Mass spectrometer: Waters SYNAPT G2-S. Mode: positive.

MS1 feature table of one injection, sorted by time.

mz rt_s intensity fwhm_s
483.146 177 1.1e4 20
397.110 177 9.5e3 17
265.105 177 8.3e3 28
349.091 177 7.0e3 12
221.078 177 6.4e3 20
307.115 177 4.1e3 20
166.085 177 3.8e3 33
279.131 180 6.3e5 12
257.150 180 4.7e5 20
130.050 180 4.6e4 15
344.206 180 3.3e4 12
272.185 180 2.6e4 12
129.067 180 1.7e4 15
359.131 180 1.5e4 12
281.136 180 8.4e3 15
137.060 180 7.7e3 32
288.084 180 6.7e3 32
427.192 180 6.5e3 20
109.065 180 3.0e3 40
207.065 180 2.7e3 37
239.089 185 3.3e4 20
209.079 185 9.8e3 28
197.081 185 9.8e3 25
123.081 185 9.2e3 17
316.212 185 7.0e3 20
425.177 185 5.1e3 20
151.075 185 4.7e3 13
211.131 185 4.4e3 20
181.054 185 3.5e3 15
302.142 188 5.8e3 17
207.100 188 5.0e3 37
469.168 188 3.2e3 17
399.125 193 9.0e3 25
463.156 193 7.7e3 28
689.307 193 5.8e3 13
217.159 193 3.7e3 45
689.509 193 3.5e3 13
449.178 193 3.2e3 17
311.146 193 3.0e3 28
265.143 193 2.9e3 17
689.707 193 2.4e3 13
291.131 197 2.2e4 17
107.050 197 4.6e3 17
272.185 201 9.4e4 15
304.212 201 9.2e4 20
330.227 201 1.8e4 20
345.152 201 1.2e4 15
284.185 205 8.8e4 16
473.198 205 5.7e3 16
287.146 205 4.0e3 33
387.161 205 3.8e3 16
165.091 205 3.3e3 20
385.146 208 2.5e4 28
332.242 208 7.3e3 25
843.372 208 4.8e3 12
675.101 208 4.3e3 12
239.126 208 3.9e3 20
423.162 208 3.8e3 20
346.222 213 3.2e4 16
221.079 213 1.2e4 16
181.086 213 8.5e3 20
330.136 213 4.7e3 20
135.081 213 4.6e3 16
243.061 213 3.3e3 32
237.044 213 3.3e3 16
235.169 213 3.3e3 16
343.136 213 2.8e3 15
225.110 217 1.5e4 16
462.232 217 1.1e4 28
411.198 217 4.4e3 13
305.185 217 3.5e3 16
115.055 221 1.1e4 16
209.115 221 5.0e3 57
401.114 221 3.5e3 25
367.135 221 2.8e3 16
359.131 225 1.0e4 20
304.157 225 8.3e3 20
272.185 225 6.5e3 13
274.201 225 5.9e3 32
469.176 225 2.7e3 28
191.143 225 2.6e3 15
133.102 225 2.6e3 16
483.146 230 1.3e4 23
302.196 230 8.0e3 15
349.090 230 2.6e3 28
131.050 233 5.4e4 12
383.131 233 4.2e4 16
481.131 233 8.0e3 12
118.066 233 5.5e3 16
207.101 233 4.4e3 16
269.135 233 3.5e3 20
387.161 233 3.4e3 16
223.096 233 2.9e3 16
271.152 233 2.8e3 23
313.163 233 2.7e3 32
449.141 237 4.7e4 32
233.117 237 1.3e4 20
137.060 237 6.8e3 15
425.143 237 5.8e3 15
251.126 237 4.2e3 15
